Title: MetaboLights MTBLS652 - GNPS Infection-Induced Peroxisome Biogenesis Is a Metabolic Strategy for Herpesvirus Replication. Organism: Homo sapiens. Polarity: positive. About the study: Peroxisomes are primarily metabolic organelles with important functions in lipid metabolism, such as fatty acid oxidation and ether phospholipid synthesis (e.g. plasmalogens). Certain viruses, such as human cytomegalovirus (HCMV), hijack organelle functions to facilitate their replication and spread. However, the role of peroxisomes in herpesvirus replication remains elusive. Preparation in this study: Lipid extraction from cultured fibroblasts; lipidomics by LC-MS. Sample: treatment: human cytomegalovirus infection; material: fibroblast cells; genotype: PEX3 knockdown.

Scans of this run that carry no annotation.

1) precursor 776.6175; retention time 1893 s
524.1913	6
591.4261	6
633.1553	6
633.7272	3
634.7765	30
635.4311	35
732.6143	8
733.1737	100
752.9909	3

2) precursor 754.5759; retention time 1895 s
294.1811	11
363.1107	16
392.1115	100
736.2801	7

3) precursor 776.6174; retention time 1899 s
392.3468	3
493.2384	6
524.0383	7
591.0180	13
613.0297	7
633.0140	4
633.5243	6
634.3609	8
635.2420	76
653.3024	4
733.2331	100
758.0460	14
759.2379	3

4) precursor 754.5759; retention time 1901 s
294.1900	11
363.1006	17
392.1436	100
736.3026	8

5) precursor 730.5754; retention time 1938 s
266.2890	4
294.2780	11
339.1837	18
364.0804	30
367.2217	10
392.1422	100
418.1328	22
446.1022	5
712.3171	15

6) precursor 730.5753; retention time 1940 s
266.1677	6
294.2050	10
339.1120	22
364.1177	46
367.1055	13
392.1412	100
418.1346	28
446.1956	8
712.2783	16

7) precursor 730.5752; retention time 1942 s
266.2651	10
294.1646	10
313.1074	4
339.1580	18
364.1075	73
367.1368	21
392.1195	100
418.1491	40
446.1666	11
589.3546	3
712.3102	16

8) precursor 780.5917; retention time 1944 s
294.1995	15
364.0403	5
389.1395	27
392.1264	100
418.1248	5
420.1640	7
639.0221	3
762.2885	12

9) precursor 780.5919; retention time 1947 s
294.1552	17
364.0738	4
389.1313	32
392.1398	100
418.1878	4
420.1234	6
639.1144	3
762.2975	11

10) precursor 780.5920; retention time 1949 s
294.1684	17
364.0879	3
389.1071	29
392.1275	100
418.2046	5
420.2606	5
639.2001	4
762.2543	9

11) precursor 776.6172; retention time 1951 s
277.0436	10
312.6998	14
354.9538	8
392.3234	22
431.3662	9
465.1459	53
493.2828	9
510.2464	16
525.3347	22
536.5831	17
591.6506	25
598.4238	25
616.3703	8
624.7094	8
635.2982	100
652.4963	29
729.5422	9
732.8051	12
733.4311	58
743.9562	14
758.1777	56
758.9310	45

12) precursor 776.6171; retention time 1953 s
313.2266	15
338.1963	31
341.2627	21
392.1350	33
444.8311	26
463.2800	14
478.5526	14
492.0393	14
538.2772	18
568.2672	21
579.4556	15
635.2615	100
639.3740	13
647.4991	22
652.6058	49
658.9709	16
695.3313	21
716.2115	14
730.2201	13
733.4213	54
744.7833	17
758.1266	92

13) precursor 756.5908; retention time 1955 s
292.2431	7
320.3400	3
339.1206	7
367.1374	18
390.1291	100
392.0766	3
393.0219	4
418.1290	52
446.1647	14
615.2335	13
738.4637	13

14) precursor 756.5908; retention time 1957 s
292.1482	9
320.1895	4
339.1117	7
367.1375	19
390.1106	100
392.1227	3
393.1335	4
418.1127	60
446.2243	18
615.1899	14
738.2538	16

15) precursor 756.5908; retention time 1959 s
292.2328	8
320.1794	4
339.1022	10
367.1699	21
390.1319	100
392.1321	4
393.1525	7
418.1269	68
446.2107	19
615.2238	15
738.2350	13

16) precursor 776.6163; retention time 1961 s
223.0453	24
298.8660	17
338.3221	36
341.2923	49
353.1209	24
385.0717	54
392.3391	44
430.8636	23
485.0425	19
562.0309	16
563.5353	29
591.1313	95
635.2009	92
639.1353	19
647.4377	48
652.4773	89
659.0261	18
671.4290	17
693.5485	19
733.1307	100
758.2538	90
759.1680	26

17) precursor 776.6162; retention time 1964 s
354.8858	10
358.2002	12
392.3162	18
413.9778	27
464.2391	12
465.0508	28
465.8775	9
475.2800	11
520.3305	11
524.3769	21
548.1267	9
591.2128	50
615.1977	9
635.1321	100
685.3597	14
688.2838	18
695.2564	19
711.0463	12
733.1650	95
740.9702	12
746.0333	11
758.3048	67

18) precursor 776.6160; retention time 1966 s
295.9526	9
313.1627	6
341.1193	8
372.8720	5
392.0026	8
478.3747	6
492.0721	6
523.9997	12
579.3540	20
591.2931	17
635.4476	8
660.0397	7
683.4490	8
707.4513	8
730.2838	7
731.9489	10
732.4783	18
733.2224	100
752.7419	17
758.0541	31
758.6804	10
759.2153	9

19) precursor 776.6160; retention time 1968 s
341.1351	7
490.9419	8
492.2445	12
502.6992	6
512.2130	7
519.2989	9
520.2823	6
591.5436	15
603.4440	22
635.2385	38
648.0574	8
651.3223	17
652.7544	13
654.9526	8
656.2109	7
677.2462	12
708.0646	12
733.3868	100
740.3068	7
744.4459	18
758.0727	30
759.2776	60

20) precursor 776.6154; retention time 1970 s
309.2119	12
372.7759	13
463.9330	12
465.4645	30
492.5078	22
519.2059	18
561.9647	23
590.9985	13
594.5443	12
635.3076	88
652.4489	17
662.8634	12
663.7814	13
674.6139	14
720.4579	18
726.6204	11
730.4039	17
733.3697	100
740.2425	27
746.7020	30
758.4447	83
759.2797	17

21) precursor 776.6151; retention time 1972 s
356.8660	13
390.1121	44
441.9474	17
524.1012	21
534.5288	16
577.0428	15
579.5435	12
591.3004	36
635.2509	100
639.3598	17
658.9752	41
660.1686	25
666.3745	14
712.8732	16
722.4460	17
732.8032	17
733.4038	68
734.4967	22
744.8668	21
746.7130	20
747.4731	16
758.4031	36

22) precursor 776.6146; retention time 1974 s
280.7548	25
362.3677	10
382.2178	13
392.2896	13
474.5515	16
506.2108	9
562.0569	21
569.2068	14
591.2363	24
635.2888	91
652.6248	12
658.0289	22
676.9996	15
687.1400	12
694.8961	24
717.8127	21
733.2094	100
740.2141	13
744.2144	11
752.9453	14
758.1899	46
759.1590	20

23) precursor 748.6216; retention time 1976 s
299.0872	8
321.9547	6
358.2970	5
364.0989	8
392.9560	6
404.9716	5
441.3594	7
466.4592	7
491.9532	6
501.1782	5
510.3257	8
565.3839	6
591.2801	5
593.6152	6
607.4113	100
685.7917	5
698.5475	5
705.3605	19
712.0627	16
723.2500	8
730.4677	58
731.2366	14

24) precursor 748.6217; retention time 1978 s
284.2737	7
355.7579	16
356.9236	9
433.2129	13
492.8260	12
510.3134	25
561.8807	14
590.4111	10
605.2931	14
606.5530	9
607.2809	100
624.6290	16
636.3547	9
649.1031	9
703.1115	6
705.3929	26
712.5407	7
713.0981	12
716.0717	10
730.1298	6
730.7317	76
731.3134	19

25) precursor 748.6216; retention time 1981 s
335.0319	13
431.0515	73
432.0777	44
433.0385	66
454.5464	14
478.2003	17
492.1377	16
493.0279	26
510.2377	21
559.9541	13
607.0066	89
607.5438	84
629.3303	23
685.3603	16
702.2446	23
704.8229	22
705.4363	53
706.1667	22
720.8829	12
730.3444	95
730.9518	100
739.3002	15

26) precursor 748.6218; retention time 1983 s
283.2551	11
298.8647	8
343.0800	16
357.1862	17
424.9669	10
465.2584	16
510.1606	73
565.5063	27
566.1151	9
605.3820	20
606.3359	19
607.3040	69
630.3322	9
633.8828	10
649.2608	24
665.4485	8
705.4617	23
714.7510	25
729.4428	19
730.3461	100
731.1671	14
732.6584	14

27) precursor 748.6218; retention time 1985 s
234.0689	13
379.1209	12
416.8479	18
423.9956	8
428.9653	13
430.7561	27
432.9786	33
479.2856	14
490.9327	29
492.0446	12
508.2401	27
510.1690	52
562.3002	12
606.3819	36
607.5014	89
619.3041	11
677.9221	20
705.5568	20
707.5370	13
713.1978	18
730.0401	53
730.7159	100

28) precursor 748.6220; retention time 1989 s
356.7418	19
379.4046	11
385.2785	13
390.2434	13
430.2744	18
431.8196	8
478.2928	10
492.4207	12
510.3418	44
565.6041	8
605.0435	8
606.2996	94
607.4250	59
641.9488	9
647.0436	9
647.7480	22
648.2545	23
649.2307	16
702.0800	12
705.3417	29
714.7238	10
730.4393	100

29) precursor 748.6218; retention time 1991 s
358.4185	9
389.7173	6
403.0010	7
430.7271	9
432.8215	9
478.2205	6
479.4595	13
507.1189	7
510.2018	38
605.5034	11
606.3323	64
607.3162	100
629.8748	17
630.4142	11
647.8703	61
649.1976	7
702.2115	10
705.4252	14
706.3665	10
712.6479	7
730.1909	88
730.9290	20

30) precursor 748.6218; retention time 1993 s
357.0495	6
364.3316	11
375.0421	8
390.2840	12
431.2300	9
478.3170	18
492.0414	7
510.2600	68
545.5685	6
565.2435	6
605.4564	6
606.3724	100
607.4494	64
630.1633	22
647.6152	7
648.1455	17
662.6229	5
702.2094	12
705.4160	31
714.6880	19
729.7106	7
730.5065	51

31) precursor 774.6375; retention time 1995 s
292.1602	5
427.1963	9
448.9821	9
504.2513	7
505.3337	7
506.2128	6
509.9269	4
510.4655	19
591.3259	4
592.7422	5
629.2485	5
632.2094	20
633.2850	41
656.1779	9
657.6175	5
687.0412	4
713.1608	13
724.7825	4
731.1613	100
731.8889	9
737.8887	4
759.5294	4

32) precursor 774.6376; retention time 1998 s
299.1320	3
326.9105	5
390.3536	7
425.1117	3
441.1985	3
461.2400	5
504.2705	12
506.2417	4
508.3652	4
510.2809	15
576.3666	4
591.0186	8
619.1769	4
632.4295	11
633.4189	26
660.0776	3
728.0342	6
731.3480	100
732.3146	7
739.3304	6
755.4067	3
756.4513	11

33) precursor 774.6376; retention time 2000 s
222.0471	3
427.1159	9
492.4339	4
504.3730	7
505.0026	5
506.4619	4
508.3082	3
510.2910	27
549.4595	3
591.3708	5
632.1713	12
632.6940	13
633.5035	50
724.3593	3
729.1318	4
731.2626	100
739.0809	4
755.2743	3
756.3138	11

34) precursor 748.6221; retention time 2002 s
364.3560	13
430.3967	13
431.3054	11
432.0834	13
432.8348	9
477.9593	21
510.2638	74
524.3419	10
565.1934	12
605.4211	16
606.3339	100
607.1901	66
629.5936	8
630.2703	27
630.8350	12
647.4014	32
648.1639	23
687.2822	16
691.2003	11
705.4662	26
729.6959	33
730.2605	57

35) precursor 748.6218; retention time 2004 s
373.0475	4
429.0602	9
431.0178	4
432.8741	8
478.5462	6
490.8889	5
510.4012	55
554.6251	4
558.3836	5
565.3022	8
605.2435	7
606.3256	100
607.3516	29
630.1151	27
647.3046	15
648.0615	48
649.1662	5
660.6098	4
705.2510	5
711.6214	4
730.3874	46
731.4570	7

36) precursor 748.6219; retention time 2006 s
364.1861	7
390.4222	6
416.9165	7
431.9573	6
436.1757	7
478.3610	16
492.2492	9
510.2529	47
565.6756	9
605.6841	19
606.3376	100
607.3434	43
629.8528	25
630.5820	17
637.6986	5
647.3712	22
648.1024	35
687.5345	6
705.3327	12
729.5995	12
730.4371	54
731.1155	5

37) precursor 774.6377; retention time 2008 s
374.3638	3
401.1101	3
405.2797	4
474.8843	4
492.3332	7
504.3249	7
510.3530	28
517.2783	4
531.2947	3
564.5055	5
574.8816	3
578.0610	4
584.2184	4
602.8606	4
629.3807	4
632.2749	23
633.2101	37
711.3015	8
714.3071	10
731.3748	100
732.5700	7
756.5102	18

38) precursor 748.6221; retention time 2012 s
428.2177	11
430.1604	29
431.1077	16
478.4141	24
490.8159	13
492.1667	14
510.2556	69
565.1054	11
605.2512	18
606.3888	100
607.3467	92
629.4409	15
630.3093	65
631.2574	13
646.4586	10
647.0634	20
648.0209	81
651.4840	12
702.0797	12
712.1095	19
729.9200	13
730.7378	44

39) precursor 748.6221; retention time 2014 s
364.3437	7
432.8234	5
478.3256	6
492.2981	8
493.1743	7
503.9692	11
510.2157	34
591.4429	7
605.5193	18
606.3281	100
607.3534	49
628.3657	8
630.4025	32
647.7229	21
648.3893	12
694.4387	6
702.0096	7
705.3018	18
711.4146	6
729.4655	14
730.1151	36
730.7025	21

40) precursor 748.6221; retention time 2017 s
358.7506	19
364.0927	13
379.2843	18
478.2171	19
491.8289	18
510.2224	53
524.3207	15
565.4296	23
593.2415	13
606.3177	100
607.4131	93
629.9520	27
630.5207	20
647.1916	51
647.8751	11
648.3843	27
649.1853	19
705.5267	12
713.2491	13
714.6639	10
730.1714	95
730.8109	13

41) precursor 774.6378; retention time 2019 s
370.0305	7
449.1961	6
477.0456	7
489.0391	6
504.2823	10
504.9996	10
510.2151	46
601.8842	6
607.2136	7
618.0679	12
619.2141	10
625.7419	14
628.2151	6
632.1849	37
633.3699	90
652.1365	6
657.8004	6
699.9569	11
713.9287	19
727.9124	12
731.2554	100
756.3686	30

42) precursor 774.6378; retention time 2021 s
368.9447	11
370.9654	5
443.2055	9
510.3887	18
591.4163	8
597.7061	6
614.1480	12
630.3167	9
631.4088	7
632.3210	18
633.5242	41
643.8000	5
656.3342	12
714.5267	5
728.3483	9
731.3638	100
738.1393	5
738.6915	5
739.2859	11
743.4231	9
755.5519	21
756.6550	24

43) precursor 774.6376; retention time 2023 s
342.3814	8
440.4409	6
460.9566	8
504.5356	6
510.2396	70
517.3962	14
566.6358	6
586.3563	9
591.4857	27
631.7600	19
632.4154	27
633.4082	100
654.8816	7
656.3627	8
693.4443	7
717.5339	6
727.6187	17
728.2072	13
731.5106	87
755.5643	15
756.3763	13
757.3174	11

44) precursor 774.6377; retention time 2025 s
368.9511	10
390.0742	11
444.2879	11
463.0397	10
492.3632	12
510.2958	75
518.3847	12
586.3364	17
591.2269	24
617.5552	8
628.2277	12
632.6847	44
633.4290	60
668.8777	17
674.9710	9
675.5007	10
715.4299	14
728.0038	13
731.4309	100
732.5549	12
744.2191	9
756.4591	40

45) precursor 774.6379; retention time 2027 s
492.4628	8
503.4483	12
504.0488	12
510.0973	57
510.6943	8
518.4603	8
545.0428	9
575.0475	8
589.6091	14
591.3394	33
609.2845	8
628.7846	11
632.2891	9
633.3408	100
710.1246	8
712.2900	8
714.3862	10
728.1112	29
731.2639	81
755.7543	19
756.3436	29
757.0091	15

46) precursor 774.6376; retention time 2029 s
281.9508	8
436.7186	6
450.2021	16
462.9123	10
473.4136	10
510.2553	85
558.4468	11
570.1903	7
591.2809	8
605.5452	11
629.8802	7
632.7094	16
633.3679	71
708.3813	10
711.0513	8
728.5054	13
731.3295	100
732.4586	26
737.9396	18
755.8732	19
756.5419	14
757.1362	9

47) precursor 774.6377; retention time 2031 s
294.8618	11
307.1220	24
327.1513	13
504.7114	9
510.2892	42
545.8720	13
574.3717	8
590.7147	9
612.8039	18
632.8774	40
633.4136	70
651.4468	13
653.3080	13
657.2165	13
689.0407	12
728.2009	9
731.2903	100
732.5353	23
744.8717	15
751.2145	15
755.6660	21
756.4017	35

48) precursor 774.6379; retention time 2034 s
423.3048	7
427.0897	17
432.7691	14
464.5287	9
503.5495	9
510.2959	8
524.2500	5
579.9604	8
626.2141	8
633.4056	37
659.1962	7
681.8676	7
692.2144	11
694.5000	5
711.2145	7
731.3595	100
742.5275	8
743.6324	13
754.8719	6
755.6144	20
756.2094	6
757.3588	18

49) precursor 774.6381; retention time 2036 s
368.9098	13
370.7132	6
390.2619	16
450.1176	8
489.9990	12
503.4529	6
504.3780	6
510.1576	18
530.1326	7
533.9980	9
536.0245	7
631.4526	16
633.2985	100
644.2108	6
656.7736	8
659.9173	12
698.9458	7
712.5862	11
713.2036	6
731.3376	89
755.8120	28
756.4863	19

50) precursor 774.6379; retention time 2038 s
339.3393	12
349.4040	14
422.2119	6
504.1653	17
510.4903	21
567.7935	9
591.9473	6
630.3694	7
633.1474	51
657.5382	6
660.0347	7
674.7037	25
681.6226	8
692.8682	13
711.0741	11
727.7108	14
728.4160	20
731.3901	100
732.1026	24
754.3839	6
756.3248	13
757.1086	17

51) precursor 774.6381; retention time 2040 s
355.0293	10
390.2038	16
427.2803	10
429.0123	16
474.2994	11
492.0738	16
504.3462	24
510.2893	23
546.2822	15
547.9427	10
568.2382	23
591.3863	29
615.2940	12
633.3469	89
656.3016	12
675.2325	20
700.4209	13
710.6594	16
728.1812	25
730.3770	9
731.4086	100
755.4662	10

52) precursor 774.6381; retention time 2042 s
296.9953	28
365.0511	12
375.0520	7
390.2756	9
506.9742	13
510.3384	17
519.3782	12
546.3484	8
568.2067	17
599.3811	7
631.0839	12
633.1075	49
660.0776	13
665.2086	9
711.3080	17
727.7213	23
728.4479	28
731.3582	100
739.3842	7
754.8691	13
755.5383	10
756.3994	24

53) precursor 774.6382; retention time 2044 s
370.8829	8
377.8664	8
490.0405	7
506.3091	20
522.1200	7
589.8645	6
591.3584	7
597.2756	8
633.3148	69
651.9702	8
655.8643	9
675.2400	5
706.5340	8
711.2927	13
727.6173	7
728.4250	21
730.0438	5
731.4185	100
744.0255	11
747.1390	8
756.4335	28
757.9565	6

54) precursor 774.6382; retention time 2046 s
316.2194	13
337.9609	11
369.1288	16
410.1947	11
429.5038	14
518.8450	18
600.0500	21
633.3463	100
637.7236	11
655.2775	11
684.9620	11
689.1816	25
712.8697	10
725.8268	14
727.9969	17
728.5286	34
731.3586	71
732.3710	15
738.1674	13
746.0276	14
756.5032	72
759.8681	17

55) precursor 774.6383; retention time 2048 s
296.9341	37
332.2883	7
369.3698	8
399.2859	15
406.2933	7
427.1354	10
475.0862	28
476.5452	14
589.7300	17
619.4306	7
629.4229	13
632.9670	21
633.5826	100
636.6234	14
665.4152	18
714.6204	11
728.2065	14
730.6902	22
731.3328	73
732.2445	48
737.8288	16
742.2089	24

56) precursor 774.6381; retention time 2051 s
236.7936	29
349.1295	16
355.1235	21
371.2775	22
399.4591	19
482.4486	16
510.1289	20
517.3604	24
559.1959	18
606.2607	44
616.0918	42
633.4591	90
636.2208	24
645.3646	18
656.9738	22
697.2548	23
712.9648	26
728.0080	30
731.1992	100
732.5272	16
755.9951	29
757.1688	31

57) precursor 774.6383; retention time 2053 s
313.2874	10
359.2997	8
368.8731	12
378.9507	17
413.4591	6
419.4450	12
510.2519	9
524.6219	14
589.4594	6
633.3734	100
659.1276	18
670.6593	36
693.5765	16
717.9575	8
722.8741	8
727.8854	14
728.4489	8
731.5156	27
732.5367	8
744.4179	12
753.6667	5
756.5000	5

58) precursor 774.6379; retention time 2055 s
294.9515	15
363.1225	11
369.7030	13
403.4554	11
413.1368	12
427.1591	8
490.3841	11
501.1219	13
502.1191	16
508.4645	16
633.4274	100
656.4514	11
686.6289	15
696.8770	9
728.0654	36
731.4874	77
732.3737	12
739.5503	18
751.0837	20
752.8703	18
755.9497	16
756.5369	75

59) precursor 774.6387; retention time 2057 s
296.7183	8
370.8675	6
444.3498	7
445.1718	8
460.9501	7
463.2465	9
518.1637	8
551.7919	8
624.0500	5
633.3297	100
645.6978	9
662.1071	7
675.5404	7
688.8198	8
689.9714	8
705.8745	7
719.1680	12
731.4637	50
732.8334	5
738.9608	6
754.0486	6
756.1381	18

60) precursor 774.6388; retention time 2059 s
227.1986	10
267.3333	4
297.0487	11
368.8841	12
420.2146	11
443.7500	5
459.2500	5
485.2968	9
492.2500	5
502.7500	5
503.3032	11
617.0237	17
629.1981	11
633.3723	100
646.5834	5
652.8183	28
679.5834	8
700.5834	4
731.2332	57
731.9003	35
756.4995	25
757.4553	9

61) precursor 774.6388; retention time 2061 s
267.2500	4
368.9167	5
390.2093	11
395.0455	11
449.1667	6
518.0459	7
519.4758	10
523.6259	15
618.8775	11
633.4917	100
643.3600	10
659.4468	8
662.3765	6
666.5834	4
715.0276	15
723.2026	12
727.8927	30
731.6169	21
738.3334	5
746.6323	8
755.6294	7
756.4229	44

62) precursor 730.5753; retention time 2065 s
294.1740	11
339.0993	16
392.1436	100
420.1534	6
712.1653	10

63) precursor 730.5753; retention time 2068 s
294.1900	10
339.1177	17
392.1170	100
420.2379	5
712.2796	10
